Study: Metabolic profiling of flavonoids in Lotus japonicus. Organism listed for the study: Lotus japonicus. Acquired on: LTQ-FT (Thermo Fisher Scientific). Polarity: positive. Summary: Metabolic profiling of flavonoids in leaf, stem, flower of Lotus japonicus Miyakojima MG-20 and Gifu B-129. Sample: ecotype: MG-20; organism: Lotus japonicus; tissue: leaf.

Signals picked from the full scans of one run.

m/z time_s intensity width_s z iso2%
457.2067 2183 2.4e4 11 1 -
966.4531 2183 1.5e4 10 1 -
845.2808 2183 1.1e4 9 1 -
1011.3403 2183 1.0e4 7 1 -
732.2337 2183 9.4e3 8 - -
1003.3452 2183 8.3e3 11 - -
825.2750 2183 6.7e3 11 - -
405.4613 2183 6.2e3 11 - -
246.1221 2184 2.4e4 10 2 -
820.2903 2184 2.0e4 8 2 -
863.2305 2184 2.0e4 9 1 49
513.1731 2184 1.6e4 10 - -
248.5998 2184 1.5e4 10 2 -
583.1858 2184 1.2e4 8 2 -
805.2856 2184 1.2e4 10 2 -
640.2234 2184 1.1e4 21 - -
839.2635 2184 1.1e4 9 - -
716.7268 2184 1.1e4 11 - -
246.1198 2184 1.1e4 12 2 -
894.3452 2184 1.0e4 6 2 -
736.3171 2184 1.0e4 10 1 -
817.9881 2184 7.8e3 15 - -
818.3432 2184 7.7e3 7 - -
829.3488 2184 7.7e3 8 - -
679.2203 2184 7.2e3 10 - -
657.2407 2184 7.0e3 8 2 -
511.1784 2184 6.8e3 11 - -
867.2251 2184 6.7e3 9 - -
706.1189 2185 1.4e4 11 - -
741.2724 2185 1.3e4 9 1 -
568.1804 2185 1.2e4 9 2 -
405.2078 2185 1.1e4 35 - -
377.0414 2185 8.6e3 35 - -
248.5974 2185 7.4e3 10 - -
349.0892 2186 2.3e4 11 - -
314.1234 2186 2.2e4 10 - -
793.2881 2186 2.0e4 9 1 -
697.1716 2186 1.6e4 10 1 -
344.1339 2186 1.6e4 7 - -
818.9813 2186 1.4e4 13 1 -
